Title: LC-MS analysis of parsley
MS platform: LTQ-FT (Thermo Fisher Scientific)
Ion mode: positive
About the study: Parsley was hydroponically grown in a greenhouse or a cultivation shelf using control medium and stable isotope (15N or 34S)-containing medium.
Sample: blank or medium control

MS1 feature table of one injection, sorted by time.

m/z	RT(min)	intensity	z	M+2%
544.4579	103.00	9.5e3	-	-
584.4890	103.00	8.4e3	-	-
505.3871	103.00	7.9e3	-	-
547.2737	103.00	7.2e3	-	-
668.5836	103.00	7.0e3	-	-
497.2362	103.00	7.0e3	-	-
412.2545	103.00	6.5e3	-	-
652.3538	103.00	5.9e3	-	-
642.4580	103.00	5.6e3	-	-
495.2568	103.00	5.5e3	-	-
499.2518	103.03	9.6e3	-	-
713.4746	103.03	9.1e3	-	-
572.4527	103.03	8.8e3	-	-
473.2361	103.03	8.3e3	-	-
404.2645	103.03	7.5e3	-	-
573.2888	103.03	7.2e3	-	-
548.3436	103.03	7.0e3	-	-
427.1939	103.03	6.1e3	-	-
190.5232	103.03	5.9e3	-	-
506.3325	103.03	5.7e3	-	-
464.2858	103.07	9.7e3	-	-
356.4512	103.07	9.5e3	-	-
425.0014	103.07	8.9e3	-	-
460.4204	103.07	8.4e3	-	-
398.2388	103.07	8.2e3	-	-
452.2490	103.07	7.6e3	-	-
315.7147	103.07	7.0e3	-	-
852.2503	103.07	6.9e3	-	-
486.4160	103.07	6.1e3	-	-
606.3848	103.07	5.9e3	-	-
614.5360	103.10	1.1e4	-	-
472.4000	103.10	1.0e4	-	-
642.5670	103.10	8.4e3	-	-
502.2632	103.10	8.3e3	-	-
562.3228	103.10	7.9e3	-	-
513.2675	103.10	7.3e3	-	-
440.2495	103.10	6.9e3	-	-
630.5310	103.10	6.9e3	-	-
548.3073	103.10	6.7e3	-	-
608.3287	103.10	6.0e3	-	-
488.3587	103.10	6.0e3	-	-
541.2984	103.10	5.7e3	-	-
658.5623	103.10	5.5e3	-	-
425.0141	103.10	4.9e3	-	-
334.8573	103.14	1.1e4	-	-
925.2716	103.14	1.1e4	-	-
471.2205	103.14	9.8e3	-	-
425.0058	103.14	9.0e3	-	-
632.4373	103.14	8.1e3	-	-
628.5156	103.14	7.9e3	-	-
488.2862	103.14	7.0e3	-	-
612.5566	103.14	6.6e3	-	-
627.3004	103.14	6.3e3	-	-
364.2332	103.14	6.1e3	-	-
422.2753	103.14	6.0e3	-	-
742.5846	103.14	5.9e3	-	-
554.4784	103.14	5.3e3	-	-
526.1612	103.17	8.2e3	-	-
483.7227	103.17	8.0e3	-	-
611.9519	103.17	7.8e3	-	-
588.4836	103.17	7.1e3	-	-
492.3172	103.17	6.7e3	-	-
675.4804	103.17	5.6e3	-	-
456.2797	103.17	5.6e3	-	-
484.4002	103.17	5.3e3	-	-
562.3604	103.17	5.3e3	-	-
610.5418	103.17	5.2e3	-	-
620.3648	103.17	5.2e3	-	-
249.2062	103.21	1.0e4	-	-
334.8477	103.21	9.8e3	-	-
403.1944	103.21	9.4e3	-	-
381.0322	103.21	8.7e3	-	-
478.3017	103.21	8.3e3	-	-
658.5264	103.21	8.1e3	-	-
397.1835	103.21	7.5e3	-	-
315.7149	103.21	7.2e3	-	-
957.1257	103.21	7.1e3	-	-
559.4494	103.21	7.1e3	-	-
348.2020	103.21	7.1e3	-	-
654.5661	103.21	6.7e3	-	-
477.3555	103.21	6.1e3	-	-
427.2304	103.21	5.8e3	-	-
276.2497	103.21	4.9e3	-	-
1056.3004	103.24	1.1e4	-	-
633.4707	103.24	8.4e3	-	-
515.2467	103.24	7.2e3	-	-
514.4105	103.24	6.6e3	-	-
566.3540	103.24	6.4e3	-	-
460.2547	103.24	5.6e3	-	-
587.3039	103.24	4.9e3	-	-
696.5784	103.24	4.9e3	-	-
608.3649	103.27	7.6e3	-	-
672.5055	103.27	7.5e3	-	-
497.2722	103.27	7.5e3	-	-
490.2652	103.27	7.2e3	-	-
456.4052	103.27	7.1e3	-	-
598.4683	103.27	6.8e3	-	-
527.2468	103.27	6.5e3	-	-
515.8606	103.27	6.1e3	-	-
612.3592	103.27	5.8e3	-	-
526.3228	103.27	5.8e3	-	-
577.4068	103.27	4.9e3	-	-
789.2602	103.31	9.7e3	-	-
584.5255	103.31	9.3e3	-	-
474.2698	103.31	7.7e3	-	-
604.3699	103.31	7.2e3	-	-
656.4746	103.31	6.5e3	-	-
411.1991	103.31	5.6e3	-	-
599.3419	103.31	5.1e3	-	-
517.2626	103.34	8.1e3	-	-
409.2518	103.34	5.3e3	-	-
409.2617	103.38	1.0e4	-	-
452.2858	103.38	6.6e3	-	-
698.5941	103.38	6.3e3	-	-
609.5320	103.38	6.2e3	-	-
670.3652	103.38	5.0e3	-	-
315.7275	103.38	4.9e3	-	-
836.5579	103.38	4.8e3	-	-
1227.7298	103.41	1.0e4	-	-
672.5414	103.41	7.6e3	-	-
542.4421	103.41	7.1e3	-	-
712.5734	103.41	7.0e3	-	-
561.4137	103.41	6.2e3	-	-
591.2996	103.41	6.0e3	-	-
552.3019	103.41	5.0e3	-	-
483.2570	103.45	8.6e3	-	-
502.2751	103.45	7.7e3	-	-
538.2866	103.45	7.2e3	-	-
570.5101	103.45	6.2e3	-	-
614.3392	103.45	5.8e3	-	-
700.5366	103.45	5.7e3	-	-
356.4591	103.48	8.8e3	-	-
425.0075	103.48	7.3e3	-	-
467.2621	103.48	6.9e3	-	-
399.1992	103.48	5.9e3	-	-
656.5469	103.48	5.9e3	-	-
636.3598	103.48	5.8e3	-	-
381.0421	103.52	9.1e3	-	-
644.5104	103.52	8.6e3	-	-
500.2705	103.52	6.5e3	-	-
452.2495	103.52	6.3e3	-	-
548.3434	103.52	6.2e3	-	-
533.2574	103.52	5.9e3	-	-
190.5233	103.52	4.8e3	-	-
441.9900	103.55	1.1e4	-	-
594.3492	103.55	7.3e3	-	-
584.3284	103.55	6.9e3	-	-
356.4478	103.55	6.9e3	-	-
728.6048	103.55	6.3e3	-	-
457.2048	103.55	5.0e3	-	-
613.3198	103.59	7.2e3	-	-
700.5734	103.59	6.1e3	-	-
404.2279	103.59	5.3e3	-	-
576.3385	103.59	5.3e3	-	-
249.2062	103.62	1.0e4	-	-
622.3442	103.62	8.2e3	-	-
585.2886	103.62	7.4e3	-	-
455.2771	103.62	7.3e3	-	-
632.4379	103.62	6.7e3	-	-
578.3543	103.62	6.0e3	-	-
559.4503	103.62	5.1e3	-	-
618.4217	103.62	4.7e3	-	-
452.3377	103.66	1.1e4	-	-
616.4434	103.66	5.5e3	-	-
550.3585	103.66	5.2e3	-	-
681.4821	103.66	5.1e3	-	-
441.2099	103.69	7.9e3	-	-
640.5144	103.69	6.0e3	-	-
457.2929	103.73	7.4e3	-	-
589.4799	103.73	6.2e3	-	-
522.3282	103.73	5.2e3	-	-
586.3437	103.73	5.0e3	-	-
714.5168	103.73	4.7e3	-	-
573.2889	103.76	7.7e3	-	-
448.5393	103.76	6.1e3	-	-
486.3790	103.76	6.1e3	-	-
628.1953	103.76	6.0e3	-	-
272.1914	103.76	5.8e3	-	-
229.1411	103.76	5.6e3	-	-
571.3099	103.76	5.5e3	-	-
610.3441	103.76	4.9e3	-	-
459.2204	103.79	1.1e4	-	-
456.4051	103.79	9.0e3	-	-
374.3031	103.79	8.2e3	-	-
596.5257	103.79	7.9e3	-	-
385.1836	103.79	7.5e3	-	-
492.3171	103.79	7.5e3	-	-
505.3868	103.79	6.4e3	-	-
381.0455	103.83	1.0e4	-	-
598.5050	103.83	8.0e3	-	-
606.3492	103.83	7.1e3	-	-
501.2675	103.83	7.1e3	-	-
456.2805	103.83	7.0e3	-	-
642.5669	103.83	6.3e3	-	-
654.3714	103.83	5.1e3	-	-
467.2248	103.83	4.9e3	-	-
558.3128	103.83	4.9e3	-	-
772.5967	103.83	4.7e3	-	-
544.2960	103.83	4.7e3	-	-
776.2333	103.86	1.1e4	-	-
